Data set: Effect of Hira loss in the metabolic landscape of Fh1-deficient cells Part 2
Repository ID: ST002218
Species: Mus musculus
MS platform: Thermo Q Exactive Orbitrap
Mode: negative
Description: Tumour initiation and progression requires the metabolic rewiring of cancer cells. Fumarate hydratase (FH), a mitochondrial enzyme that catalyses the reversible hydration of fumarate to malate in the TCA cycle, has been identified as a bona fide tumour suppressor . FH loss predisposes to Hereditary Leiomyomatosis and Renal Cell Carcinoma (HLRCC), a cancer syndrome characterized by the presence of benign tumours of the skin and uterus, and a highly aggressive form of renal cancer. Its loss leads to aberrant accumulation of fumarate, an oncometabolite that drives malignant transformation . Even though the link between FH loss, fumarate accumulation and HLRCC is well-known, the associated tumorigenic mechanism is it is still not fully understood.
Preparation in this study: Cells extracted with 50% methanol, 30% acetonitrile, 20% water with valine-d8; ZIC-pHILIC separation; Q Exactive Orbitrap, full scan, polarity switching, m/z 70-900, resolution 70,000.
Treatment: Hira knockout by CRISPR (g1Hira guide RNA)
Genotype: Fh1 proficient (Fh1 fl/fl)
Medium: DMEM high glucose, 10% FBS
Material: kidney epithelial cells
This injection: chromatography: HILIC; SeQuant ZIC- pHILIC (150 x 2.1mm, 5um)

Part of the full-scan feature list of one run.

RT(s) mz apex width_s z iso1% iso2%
498 385.133 1.5e5 11 - - -
498 393.081 1.4e5 11 - - -
498 357.152 6.7e4 11 - - -
499 419.204 6.0e5 30 1 22 -
499 260.998 5.9e5 31 - - -
499 129.056 4.8e5 58 - - -
499 279.049 1.5e5 19 - - -
499 244.171 7.1e4 28 - - -
501 262.996 5.5e5 33 - - -
501 248.973 2.6e5 91 - - -
501 392.098 1.1e5 21 - - -
502 346.118 4.6e5 13 - - -
502 243.046 1.5e5 20 - - -
502 393.164 1.3e5 19 - - -
502 414.142 7.3e4 16 - - -
502 125.900 6.6e4 13 - - -
503 244.067 4.6e5 25 1 11 -
503 164.039 2.7e5 15 - - -
503 310.115 2.7e5 29 - - -
503 352.181 1.7e5 26 - - -
503 128.072 6.9e4 83 - - -
504 420.188 8.2e4 15 - - -
506 355.173 4.4e5 15 1 17 -
506 343.136 1.2e5 18 - - -
507 73.030 8.1e5 15 - - -
507 475.255 9.0e4 26 - - -
507 335.050 7.4e4 8 - - -
511 161.057 1.9e5 21 - - -
513 300.130 1.3e5 25 - - -
513 297.130 9.5e4 13 - - -
513 399.133 8.4e4 21 - - -
513 76.970 7.2e4 59 - - -
513 383.168 6.5e4 13 - - -
514 115.051 1.4e5 19 - - -
514 166.061 6.8e4 11 - - -
516 168.050 3.7e5 93 - - -
516 202.072 1.9e5 18 - - -
516 247.040 1.8e5 20 - - -
516 209.067 1.3e5 24 - - -
517 377.143 2.9e5 38 - - -
517 106.041 8.8e4 9 - - -
517 290.029 7.0e4 14 - - -
518 379.173 1.6e5 16 - - -
518 447.199 8.9e4 18 - - -
518 290.991 8.5e4 18 - - -
518 421.169 8.4e4 31 - - -
518 288.993 7.9e4 20 - - -
518 632.257 7.6e4 28 - - -
519 250.037 1.8e5 25 - - -
519 355.098 1.6e5 26 - - -
519 172.958 1.2e5 18 - - -
519 456.203 9.0e4 15 - - -
519 215.047 8.2e4 16 - - -
521 206.047 2.9e5 30 - - -
521 272.063 1.1e5 20 - - -
521 272.019 9.0e4 21 - - -
522 381.204 8.8e4 60 - - -
522 101.064 7.3e4 35 - - -
523 219.187 1.3e5 80 - - -
523 267.096 8.0e4 18 - - -
523 312.011 7.0e4 23 - - -
523 286.013 7.0e4 26 - - -
525 73.030 8.6e5 13 - - -
525 784.151 2.1e5 15 1 35 -
525 202.084 1.2e5 19 - - -
525 251.148 6.7e4 29 - - -
526 167.058 4.4e5 89 - - -
526 219.164 1.2e5 39 - - -
527 71.014 1.6e5 15 - - -
527 267.025 1.2e5 13 - - -
528 456.132 2.0e5 11 - - -
528 237.092 9.9e4 38 - - -
528 222.122 7.9e4 66 - - -
530 188.056 1.2e5 14 - - -
530 485.128 6.7e4 11 - - -
531 117.019 7.4e5 19 - - -
531 194.906 9.8e4 36 - - -
531 425.107 8.3e4 10 - - -
532 302.073 1.0e5 21 - - -
532 234.042 9.8e4 16 - - -
533 71.014 5.6e5 6 - - -
533 232.094 2.4e5 33 - - -
533 361.135 6.5e4 5 - - -
535 369.121 5.1e5 26 - - -
535 95.976 1.4e5 11 - - -
536 368.125 1.3e5 21 - - -
537 178.072 5.5e5 16 1 8 -
537 248.058 1.9e5 19 - - -
537 623.215 1.0e5 20 - - -
537 125.900 6.8e4 25 - - -
538 186.088 5.2e5 14 - - -
538 275.054 3.9e5 20 - - -
538 300.112 1.8e5 18 - - -
538 139.007 1.7e5 14 - - -
538 141.017 1.5e5 17 - - -
538 104.035 8.2e4 43 - - -
538 132.067 7.5e4 15 - - -
540 73.030 8.1e5 11 - - -
540 140.072 4.9e5 49 - - -
540 116.929 4.5e5 81 - - -
540 239.077 2.1e5 27 - - -
540 473.240 2.0e5 25 1 30 -
540 277.051 1.4e5 20 - - -
540 510.103 9.7e4 22 - - -
540 260.058 8.8e4 19 - - -
540 312.130 8.8e4 13 - - -
540 336.130 8.3e4 20 - - -
540 215.022 7.9e4 9 - - -
540 170.028 7.8e4 83 - - -
540 321.080 6.6e4 12 - - -
541 463.094 1.3e5 17 - - -
541 381.102 1.0e5 16 - - -
541 210.081 1.0e5 19 - - -
541 366.152 8.6e4 10 - - -
541 219.034 8.4e4 10 - - -
541 409.183 7.9e4 21 - - -
541 211.061 7.8e4 33 - - -
541 372.134 6.7e4 10 - - -
541 261.060 6.5e4 13 - - -
542 71.014 7.8e5 9 - - -
542 191.067 7.2e5 16 1 10 -
542 273.121 6.7e5 15 1 12 -
542 85.030 6.5e5 45 - - -
542 149.046 3.0e5 37 - - -
542 427.127 1.5e5 22 - - -
542 330.123 1.2e5 22 - - -
542 170.082 1.2e5 69 - - -
542 153.017 1.1e5 14 - - -
542 303.145 8.4e4 38 - - -
542 406.173 7.9e4 19 - - -
542 201.038 7.7e4 16 - - -
543 390.145 8.2e5 22 1 19 -
543 131.046 6.2e5 6 - - -
543 601.233 1.6e5 21 1 37 -
543 525.219 1.3e5 20 - - -
543 74.025 1.3e5 13 - - -
543 344.099 1.1e5 19 - - -
543 283.030 1.1e5 15 - - -
543 270.102 1.1e5 25 - - -
543 592.190 1.1e5 15 - - -
543 167.054 7.4e4 86 - - -
543 371.131 7.0e4 10 - - -
545 383.115 1.9e5 10 - - -
545 219.103 1.6e5 139 - - -
545 146.082 9.2e4 12 - - -
546 71.014 7.2e5 7 - - -
546 87.009 6.4e5 98 - - -
546 145.123 1.6e5 91 - - -
546 326.146 1.6e5 11 - - -
546 370.125 8.7e4 21 - - -
547 358.136 4.3e5 15 1 15 -
547 173.082 1.1e5 55 - - -
547 186.038 9.1e4 6 - - -
547 97.041 9.0e4 22 - - -
547 278.037 6.9e4 12 - - -
548 117.019 7.2e5 25 - - -
548 219.184 9.6e4 80 - - -
548 136.040 9.2e4 66 - - -
548 194.082 8.3e4 55 - - -
548 250.174 6.9e4 15 - - -
548 96.960 6.8e4 51 - - -
548 185.045 6.5e4 63 - - -
550 531.185 1.9e5 21 - - -
550 135.971 1.3e5 79 - - -
551 281.074 2.0e5 16 - - -
551 123.902 2.0e5 115 - - -
551 418.173 1.1e5 26 - - -
551 519.146 9.2e4 16 - - -
551 78.959 7.6e4 17 - - -
551 690.166 7.3e4 24 - - -
552 118.046 5.0e5 11 - - -
552 195.042 2.7e5 20 - - -
552 118.045 2.4e5 7 - - -
552 118.037 1.7e5 6 - - -
552 611.219 1.5e5 12 - - -
552 88.049 9.9e4 79 - - -
552 340.071 9.1e4 16 - - -
552 227.129 9.1e4 12 - - -
552 449.098 9.0e4 11 - - -
553 298.097 4.6e5 19 - - -
553 308.058 4.3e5 34 - - -
553 375.115 3.8e5 16 - - -
553 300.130 3.7e5 16 - - -
553 400.132 3.6e5 12 - - -
553 238.010 2.4e5 15 - - -
553 75.009 2.4e5 10 - - -
553 540.227 2.3e5 16 1 32 -
553 376.119 2.2e5 34 - - -
553 214.071 1.8e5 74 - - -
553 342.135 1.1e5 20 - - -
553 376.092 1.1e5 9 - - -
553 176.009 1.0e5 14 - - -
553 298.047 8.5e4 7 - - -
553 118.043 8.3e4 11 - - -
553 118.067 8.2e4 11 - - -
553 379.051 7.9e4 7 - - -
553 248.054 7.2e4 7 - - -
553 118.023 6.8e4 22 - - -
555 470.179 5.2e5 14 1 16 -
555 177.040 2.3e5 16 - - -
